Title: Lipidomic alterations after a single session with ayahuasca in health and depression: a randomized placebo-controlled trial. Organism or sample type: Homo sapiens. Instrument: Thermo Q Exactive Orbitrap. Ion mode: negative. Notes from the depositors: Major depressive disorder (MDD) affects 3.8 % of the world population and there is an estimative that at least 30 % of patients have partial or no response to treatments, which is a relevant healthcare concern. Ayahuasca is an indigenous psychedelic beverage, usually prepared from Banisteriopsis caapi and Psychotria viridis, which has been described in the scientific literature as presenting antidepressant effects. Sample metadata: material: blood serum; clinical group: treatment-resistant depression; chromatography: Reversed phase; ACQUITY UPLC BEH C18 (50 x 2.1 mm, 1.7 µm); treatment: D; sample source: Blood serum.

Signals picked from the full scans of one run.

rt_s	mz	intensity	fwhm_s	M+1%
778	193.0870	1.4e5	5	-
779	321.1113	3.0e5	33	-
779	179.9556	2.5e5	23	-
779	325.1423	2.5e5	29	-
779	435.2161	2.0e5	11	-
780	173.8857	4.0e5	17	-
780	309.1113	3.4e5	97	-
780	197.9302	3.4e5	27	-
780	295.0954	3.1e5	73	-
780	144.8697	3.0e5	14	-
780	339.1579	2.5e5	64	-
780	449.1951	1.9e5	16	-
780	383.3169	1.7e5	9	-
780	198.9756	1.6e5	9	-
780	486.3098	1.5e5	17	-
780	206.9746	3.3e5	22	-
780	467.2057	2.9e5	68	-
780	127.0401	1.7e5	6	-
780	363.1576	1.6e5	12	-
780	152.9366	1.6e5	8	-
780	261.0982	1.5e5	9	-
781	381.2048	2.1e5	24	-
781	182.9886	1.5e5	7	-
782	381.1323	1.9e5	47	-
782	283.1188	1.6e5	14	-
782	343.2489	1.4e5	7	-
783	410.1630	3.9e5	66	-
783	484.3126	3.9e5	30	-
783	146.8668	2.6e5	11	-
783	200.9047	2.5e5	17	-
783	327.2179	1.8e5	9	-
783	253.1078	1.6e5	8	-
783	487.2909	1.3e5	5	-
783	485.3067	3.9e5	42	-
783	351.1217	3.9e5	80	-
783	187.0613	2.9e5	69	-
783	412.9806	2.3e5	11	-
783	271.1554	2.2e5	11	-
783	275.1139	1.8e5	16	-
783	233.1031	1.8e5	13	-
783	183.1026	1.8e5	8	-
784	255.0877	2.8e5	16	-
784	250.9173	2.2e5	6	-
784	175.0013	1.9e5	6	-
784	439.2105	1.8e5	4	-
784	286.9691	1.8e5	22	-
784	478.2289	1.7e5	6	-
784	391.1979	1.7e5	10	-
785	139.0765	2.1e5	6	-
786	437.1951	2.4e5	38	-
786	443.2284	1.4e5	5	-
786	618.2987	3.4e5	14	48
786	520.2806	3.2e5	22	-
786	411.1792	2.5e5	110	-
786	355.1122	2.0e5	9	-
786	177.9057	1.6e5	4	-
787	227.0926	4.4e5	124	-
787	222.9521	4.2e5	35	-
787	489.2480	4.0e5	15	-
787	116.9286	3.5e5	67	-
787	323.0213	3.4e5	28	-
787	279.9180	3.0e5	9	-
787	203.0926	2.4e5	41	-
787	491.2457	2.4e5	7	-
787	317.1243	2.3e5	22	-
787	182.9500	2.2e5	21	-
787	299.1136	2.0e5	23	-
787	137.0609	1.4e5	6	-
788	173.0042	4.5e5	17	-
788	305.1761	3.4e5	14	-
788	365.9562	2.2e5	11	-
788	234.1581	1.8e5	6	-
788	475.2550	1.6e5	4	-
788	137.0245	1.5e5	5	-
788	419.2282	1.5e5	5	-
788	380.0327	4.7e5	23	-
788	359.9394	3.9e5	22	-
788	130.9922	3.3e5	12	-
788	243.0874	2.9e5	99	-
788	416.9203	2.4e5	13	-
788	145.0870	2.4e5	19	-
788	140.9719	1.7e5	4	-
788	199.0528	1.7e5	6	-
788	166.0873	1.5e5	6	-
789	361.2235	2.4e5	17	-
790	229.0449	2.2e5	6	-
790	247.1187	1.8e5	23	-
791	125.0432	3.5e5	17	-
791	334.9174	2.6e5	15	-
791	141.0111	4.2e5	14	-
791	364.9785	2.8e5	13	-
791	425.0535	2.7e5	24	-
791	405.2129	1.8e5	20	-
792	140.9721	2.1e5	7	-
792	135.0452	2.0e5	52	-
792	333.1921	1.9e5	8	-
792	431.0299	1.9e5	8	-
793	440.9648	3.9e5	19	-
793	489.2702	2.8e5	7	-
793	473.2391	2.1e5	12	-
793	231.1238	2.0e5	24	-
793	196.9516	1.9e5	7	-
793	225.9945	3.0e5	19	-
793	543.2841	2.3e5	14	-
793	220.9809	1.8e5	11	-
794	468.3085	4.6e5	18	-
794	493.3387	4.0e5	22	-
794	198.9756	3.8e5	15	-
794	332.9205	3.8e5	15	-
794	169.0507	3.5e5	22	-
794	100.9336	2.6e5	35	-
794	241.0567	2.3e5	17	-
794	277.9362	2.1e5	16	-
794	551.3439	2.1e5	6	-
794	420.9401	2.1e5	5	-
794	253.1078	2.0e5	8	-
794	358.9464	2.0e5	15	-
794	394.9772	1.7e5	4	-
794	335.1267	1.4e5	8	-
795	141.0113	4.9e5	19	-
795	444.9851	4.0e5	13	-
795	441.9426	3.6e5	18	-
795	307.9978	3.4e5	14	-
795	340.9344	3.0e5	10	-
795	475.2549	2.7e5	4	-
795	483.0015	2.6e5	14	-
795	150.0560	2.3e5	7	-
795	496.9265	2.2e5	9	-
795	437.0269	2.0e5	6	-
795	149.0094	1.7e5	13	-
796	338.9372	4.5e5	11	-
796	414.9233	3.2e5	18	-
796	117.0558	3.0e5	62	-
796	551.0326	3.0e5	9	-
796	401.1816	2.8e5	5	-
796	623.9760	2.0e5	19	-
796	209.0672	3.8e5	38	-
796	354.0137	3.4e5	21	-
796	122.0612	2.6e5	20	-
796	445.2437	2.4e5	23	-
796	250.9172	2.4e5	17	-
796	439.9713	2.3e5	15	-
796	207.0662	2.0e5	18	-
796	937.8962	1.9e5	12	-
797	618.2986	4.6e5	5	-
797	615.3237	4.1e5	20	-
797	452.2947	3.7e5	12	-
797	255.1238	3.7e5	12	-
797	347.1712	3.2e5	6	-
797	503.2863	3.2e5	15	-
797	318.9954	3.2e5	14	-
797	274.9716	3.1e5	12	-
797	832.5477	3.1e5	7	67
797	194.9887	2.9e5	13	-
797	399.2388	2.8e5	13	-
797	429.2496	2.6e5	12	-
797	225.0381	2.6e5	7	-
797	341.1963	2.4e5	4	-
797	417.2494	2.4e5	7	-
797	531.2829	2.3e5	17	-
797	355.2855	2.2e5	14	-
797	359.0842	2.2e5	7	-
797	519.2398	2.1e5	4	-
797	403.2337	2.1e5	13	-
797	357.9682	2.0e5	8	-
797	433.2442	2.0e5	5	-
797	234.1580	1.6e5	7	-
797	341.1606	1.6e5	9	-
798	146.0541	3.4e5	7	-
798	602.9741	3.3e5	14	-
798	709.0215	3.1e5	11	-
798	547.3121	2.7e5	14	-
798	443.0456	2.4e5	14	-
798	242.0282	2.2e5	5	-
798	343.2126	2.2e5	18	-
798	410.8878	2.0e5	6	-
799	193.9620	3.6e5	22	-
799	547.9899	3.6e5	14	-
799	208.9348	3.5e5	16	-
799	197.0820	3.4e5	20	-
799	388.0297	2.7e5	12	-
799	199.0612	2.5e5	8	-
799	125.0608	2.5e5	9	-
799	203.0094	2.5e5	14	-
799	314.9279	2.2e5	15	-
799	574.9658	4.4e5	12	-
799	258.9843	3.9e5	26	-
799	303.0400	3.6e5	7	-
799	385.0020	2.7e5	18	-
799	187.1341	2.4e5	7	-
799	376.9542	2.4e5	15	-
799	255.0877	2.3e5	8	-
799	328.8847	2.1e5	12	-
799	396.9310	2.1e5	5	-
799	279.2330	1.9e5	6	-
800	309.0320	3.9e5	21	-
800	342.9491	3.1e5	13	-
800	516.9348	2.7e5	14	-
800	286.0032	2.6e5	31	-
800	141.0245	2.1e5	14	-
